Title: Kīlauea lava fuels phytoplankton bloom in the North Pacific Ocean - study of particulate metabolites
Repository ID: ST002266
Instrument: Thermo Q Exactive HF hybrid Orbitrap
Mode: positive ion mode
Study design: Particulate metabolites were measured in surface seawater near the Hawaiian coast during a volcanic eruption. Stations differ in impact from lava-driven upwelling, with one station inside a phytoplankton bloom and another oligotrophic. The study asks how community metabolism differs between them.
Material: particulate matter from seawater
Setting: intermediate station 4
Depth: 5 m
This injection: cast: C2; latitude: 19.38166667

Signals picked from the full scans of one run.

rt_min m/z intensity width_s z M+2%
1.29 388.219 6.9e4 5 - -
1.29 158.154 4.1e4 7 - -
1.29 260.151 4.0e4 4 - -
1.29 181.988 4.3e4 9 - -
1.29 148.060 4.2e4 8 - -
1.30 143.107 3.3e5 3 - -
1.30 183.099 3.2e5 2 - -
1.30 100.510 9.5e4 115 - -
1.30 180.575 7.0e4 4 - -
1.30 183.988 6.7e4 7 - -
1.31 277.105 7.5e4 2 - -
1.31 253.118 4.0e4 2 - -
1.32 284.207 7.1e5 2 1 -
1.32 217.954 3.9e4 7 - -
1.32 201.110 2.5e5 5 - -
1.32 200.991 4.6e4 11 - -
1.33 152.057 5.5e5 3 - -
1.33 194.129 3.2e5 3 - -
1.33 160.023 6.6e4 3 - -
1.33 231.120 6.0e4 2 - -
1.34 275.110 2.4e5 3 - -
1.34 268.104 1.5e5 3 - -
1.34 253.128 9.6e4 3 - -
1.34 223.108 6.0e4 2 - -
1.34 310.140 5.6e4 3 - -
1.34 321.152 5.5e4 5 - -
1.34 178.123 2.3e5 6 - -
1.34 270.155 8.8e4 3 - -
1.34 298.186 5.1e4 3 - -
1.35 316.197 6.2e4 5 - -
1.35 201.147 5.3e4 2 - -
1.35 292.152 8.1e4 3 - -
1.35 116.017 6.3e4 2 - -
1.35 214.901 4.1e4 4 - -
1.36 94.546 2.9e5 9 - -
1.36 95.546 4.7e4 26 - -
1.37 110.522 1.4e5 5 - -
1.37 232.154 1.2e5 5 - -
1.37 127.050 1.1e5 2 - -
1.37 150.085 6.0e4 3 - -
1.37 141.984 8.0e4 7 - -
1.37 195.102 5.3e4 7 - -
1.37 180.574 5.2e4 9 - -
1.38 178.086 5.0e5 3 1 -
1.38 183.036 4.1e4 17 - -
1.38 208.133 1.1e5 3 - -
1.39 110.522 1.7e5 1 - -
1.39 179.064 4.3e4 12 - -
1.39 94.546 3.0e5 4 - -
1.39 161.096 5.0e4 114 - -
1.39 125.071 4.7e4 15 - -
1.39 215.897 4.0e4 6 - -
1.40 237.123 5.8e4 2 - -
1.40 160.023 5.4e4 3 - -
1.41 99.014 9.4e4 5 - -
1.41 126.006 4.6e4 11 - -
1.41 148.523 4.9e4 9 - -
1.41 516.278 4.4e4 2 - -
1.42 359.181 6.4e4 3 - -
1.42 131.534 6.3e4 6 - -
1.42 226.039 5.6e4 5 - -
1.42 263.926 4.1e4 10 - -
1.42 151.979 3.8e4 20 - -
1.43 239.175 4.4e5 2 1 -
1.43 178.072 2.3e5 2 - -
1.43 216.096 1.2e5 8 - -
1.43 117.103 1.1e5 3 - -
1.43 210.061 5.5e4 4 - -
1.43 149.096 3.9e4 25 - -
1.43 160.022 6.0e4 3 - -
1.43 311.124 5.8e4 4 - -
1.43 141.983 5.4e4 2 - -
1.44 110.522 1.6e5 2 - -
1.44 311.208 7.1e4 3 - -
1.44 173.959 4.7e4 6 - -
1.46 141.983 7.4e4 5 - -
1.46 157.086 1.1e5 79 - -
1.46 160.023 6.2e4 3 - -
1.46 248.170 5.0e4 9 - -
1.47 246.037 1.5e5 3 - -
1.47 226.144 5.5e4 4 - -
1.47 167.070 4.2e4 4 - -
1.47 172.153 3.9e4 2 - -
1.48 247.167 2.9e5 10 - -
1.48 230.059 2.0e5 3 - -
1.48 216.096 1.1e5 2 - -
1.48 124.087 9.6e4 14 - -
1.48 173.959 4.9e4 2 - -
1.48 200.991 4.7e4 10 - -
1.48 142.086 4.6e4 5 - -
1.48 213.283 4.1e4 3 - -
1.48 233.967 3.9e4 14 - -
1.49 99.014 9.3e4 2 - -
1.49 108.058 7.6e4 306 - -
1.49 180.575 6.3e4 9 - -
1.49 97.029 4.3e4 21 - -
1.49 309.939 4.3e4 5 - -
1.49 214.901 4.0e4 3 - -
1.49 94.546 2.9e5 10 - -
1.49 181.085 5.3e4 12 - -
1.50 189.959 1.5e5 180 - -
1.50 241.118 9.1e4 3 - -
1.50 182.067 5.1e4 2 - -
1.50 137.027 5.0e4 3 - -
1.50 403.121 4.8e4 2 - -
1.50 229.155 1.0e5 4 - -
1.50 173.957 4.0e4 13 - -
1.50 200.991 4.0e4 2 - -
1.51 110.522 1.7e5 5 - -
1.51 123.049 5.8e4 12 - -
1.51 298.042 4.4e4 2 - -
1.51 140.534 4.2e4 2 - -
1.52 101.053 4.3e4 2 - -
1.52 181.127 4.8e5 3 1 -
1.52 253.118 1.1e5 3 - -
1.52 164.101 9.2e4 3 - -
1.52 140.068 9.0e4 119 - -
1.52 248.132 7.1e4 4 - -
1.52 110.060 5.1e4 49 - -
1.52 167.070 5.1e4 6 - -
1.53 169.127 6.8e4 2 - -
1.53 138.088 6.3e4 2 - -
1.54 127.039 5.3e4 23 - -
1.54 94.547 2.5e5 13 - -
1.55 141.983 6.6e4 3 - -
1.55 173.958 4.4e4 52 - -
1.55 213.283 4.0e4 4 - -
1.55 112.076 4.6e4 97 - -
1.55 159.962 4.5e4 70 - -
1.55 183.138 3.8e4 12 - -
1.56 223.108 1.3e5 3 - -
1.56 151.062 7.2e4 3 - -
1.56 196.083 7.0e5 3 1 -
1.56 110.522 1.6e5 3 - -
1.56 299.160 8.8e4 3 - -
1.56 286.128 5.3e4 5 - -
1.56 149.117 4.2e4 4 - -
1.57 171.099 2.9e5 4 - -
1.57 120.081 5.3e4 5 - -
1.57 107.050 3.9e4 60 - -
1.57 141.983 6.0e4 2 - -
1.57 200.991 4.7e4 7 - -
1.57 98.097 4.6e4 232 - -
1.57 172.996 4.1e4 36 - -
1.57 197.154 4.0e4 144 - -
1.58 280.129 4.1e4 2 - -
1.58 167.107 1.3e5 69 - -
1.58 99.014 9.0e4 14 - -
1.59 141.984 7.8e4 2 - -
1.60 185.117 6.6e4 44 - -
1.61 100.033 4.4e4 1 - -
1.61 98.014 4.1e4 4 - -
1.62 112.967 6.6e4 192 - -
1.62 163.042 7.5e4 4 - -
1.62 258.097 4.2e4 2 - -
1.63 231.170 1.4e5 4 - -
1.63 141.984 7.6e4 1 - -
1.63 194.067 9.5e5 2 1 -
1.63 328.233 3.8e5 3 1 -
1.63 321.131 4.9e4 2 - -
1.64 94.547 2.3e5 11 - -
1.64 296.971 4.1e4 14 - -
1.66 110.522 1.9e5 7 - -
1.66 299.160 8.4e4 3 - -
1.67 181.086 3.9e4 14 - -
1.67 186.956 4.0e5 187 - -
1.67 237.123 1.6e5 3 - -
1.67 294.145 9.0e4 3 - -
1.67 180.574 8.0e4 6 - -
1.67 316.053 6.2e4 24 - -
1.67 360.223 5.6e4 6 - -
1.67 117.955 4.6e4 76 - -
1.67 101.053 4.3e4 9 - -
1.67 176.952 4.0e4 53 - -
1.68 141.959 4.7e5 170 - -
1.68 314.181 1.7e5 3 - -
1.68 174.957 9.9e4 159 - -
1.68 141.984 7.2e4 4 - -
1.68 213.283 6.8e4 8 - -
1.68 214.901 6.6e4 8 - -
1.68 148.112 5.7e4 27 - -
1.68 200.991 4.9e4 4 - -
1.68 252.046 4.8e4 16 - -
1.68 231.116 5.9e5 155 - -
1.68 219.047 5.1e5 153 1 -
1.68 148.977 5.0e5 160 - -
1.68 215.087 1.5e5 65 - -
1.68 319.136 9.9e4 3 - -
1.68 255.011 9.0e4 14 - -
1.68 297.155 6.2e4 3 - -
1.69 131.974 8.6e5 183 - -
1.69 176.554 3.5e5 106 - -
1.69 130.967 2.9e5 152 - -
1.69 156.966 9.1e4 169 - -
1.69 159.965 6.1e4 61 - -
1.69 213.110 5.6e4 4 - -
1.69 267.134 5.2e4 4 - -
1.69 354.033 6.3e4 22 - -
1.69 159.011 6.2e4 44 - -
1.69 192.138 4.0e4 4 - -
